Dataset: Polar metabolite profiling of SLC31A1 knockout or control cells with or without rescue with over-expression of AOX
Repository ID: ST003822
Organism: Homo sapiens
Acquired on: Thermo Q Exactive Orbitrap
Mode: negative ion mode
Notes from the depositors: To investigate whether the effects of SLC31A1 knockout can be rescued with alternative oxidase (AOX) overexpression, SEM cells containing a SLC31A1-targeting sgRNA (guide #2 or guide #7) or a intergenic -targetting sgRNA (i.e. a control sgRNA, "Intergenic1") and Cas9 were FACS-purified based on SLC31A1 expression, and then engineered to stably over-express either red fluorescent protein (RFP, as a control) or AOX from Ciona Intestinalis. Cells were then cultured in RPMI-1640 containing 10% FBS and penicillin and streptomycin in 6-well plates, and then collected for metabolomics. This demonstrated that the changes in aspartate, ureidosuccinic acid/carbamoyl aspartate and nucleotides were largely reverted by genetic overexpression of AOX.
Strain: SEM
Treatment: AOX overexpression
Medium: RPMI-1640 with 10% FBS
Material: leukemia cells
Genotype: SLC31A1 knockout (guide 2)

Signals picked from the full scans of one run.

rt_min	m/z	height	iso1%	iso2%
10.42	123.999	1.8e6	-	-
10.44	349.023	1.9e6	14	-
10.47	321.047	2.1e6	9	-
10.49	179.056	1.3e7	7	1
10.49	94.981	4.4e6	-	-
10.52	393.013	5.2e6	12	-
10.54	129.019	2.4e6	-	-
10.57	94.981	4.0e6	-	-
10.62	135.030	2.2e8	5	1
10.62	423.023	7.4e7	13	4
10.62	207.015	4.8e7	7	-
10.62	422.027	1.8e7	-	-
10.62	75.009	3.7e6	-	-
10.62	415.037	2.4e6	-	-
10.71	379.033	3.3e6	14	3
10.72	565.049	2.2e6	-	-
10.74	105.019	4.8e6	-	-
10.77	363.038	1.9e6	-	-
10.77	363.069	1.7e6	15	-
10.84	402.996	7.2e6	11	3
10.85	123.999	2.3e6	-	-
10.97	123.999	2.5e6	-	-
11.02	118.999	8.0e6	-	-
11.07	341.073	2.3e6	15	3
11.09	335.007	6.1e6	9	3
11.10	118.999	1.8e7	3	1
11.15	94.981	4.1e6	-	-
11.20	402.012	2.3e6	9	-
11.25	335.043	8.1e6	11	-
11.25	88.988	2.8e6	-	-
11.25	334.047	1.8e6	-	-
11.30	267.036	5.3e6	8	2
11.30	425.039	2.5e6	13	-
11.30	279.036	1.8e6	10	2
11.33	129.019	1.7e6	-	-
11.35	427.054	2.5e6	16	-
11.38	165.041	3.2e7	5	1
11.38	209.030	1.7e7	7	2
11.41	88.988	8.6e7	2	1
11.41	307.012	8.4e6	10	3
11.41	220.940	8.4e6	3	2
11.41	148.955	2.7e6	-	-
11.41	298.917	2.6e6	10	-
11.41	306.015	1.9e6	-	-
11.41	304.996	1.7e6	7	-
11.51	88.988	6.6e7	-	-
11.51	207.015	6.8e6	-	-
11.51	118.999	3.8e6	-	-
11.51	423.023	2.1e6	-	-
11.71	154.014	2.4e6	7	-
11.74	213.982	2.0e6	9	-
11.78	442.018	2.9e6	12	3
11.79	94.981	3.9e6	-	-
11.86	153.997	1.0e8	6	5
11.86	123.999	1.4e7	-	-
11.86	191.020	1.1e7	-	-
11.86	106.996	7.9e6	9	-
11.86	122.991	2.2e6	7	26
11.89	152.989	5.1e6	-	-
11.89	108.004	2.1e6	-	-
11.92	197.987	2.0e8	8	5
11.99	394.966	1.7e7	17	10
11.99	423.024	3.8e6	-	-
11.99	257.982	2.4e6	-	-
11.99	425.039	2.2e6	-	-
11.99	306.986	2.0e6	15	-
12.11	394.966	1.2e7	17	9
12.11	381.049	3.6e6	13	-
12.12	129.019	2.4e6	-	-
12.20	94.981	4.5e6	-	-
12.22	319.031	1.8e6	13	-
12.24	394.966	1.7e7	18	10
12.24	257.982	2.2e6	-	-
12.24	306.986	2.1e6	14	-
12.32	198.004	1.8e6	-	-
12.38	94.981	3.9e6	-	-
12.50	116.983	4.5e6	3	-
12.53	337.042	5.6e6	12	-
12.63	94.981	4.1e6	-	-
12.68	347.026	1.0e7	14	3
12.70	394.966	9.5e6	17	9
12.76	189.004	4.0e6	6	1
12.97	337.042	3.9e6	13	3
13.10	127.004	4.5e6	6	1
13.12	394.966	6.5e6	15	8
13.12	94.981	3.9e6	-	-
13.12	145.014	2.2e6	6	-
13.35	320.063	5.8e6	12	2
13.35	302.052	2.8e6	12	2
13.50	394.966	5.9e6	17	9
13.66	347.026	3.6e6	14	3
13.90	94.981	3.6e6	-	-
14.10	173.105	2.3e6	7	-
14.28	394.966	1.4e7	17	9
14.28	306.986	1.6e6	13	9
14.28	94.981	3.5e6	-	-
14.51	94.981	3.4e6	-	-
14.69	410.961	8.4e6	16	8
15.03	94.981	3.2e6	-	-
15.19	94.981	3.2e6	-	-
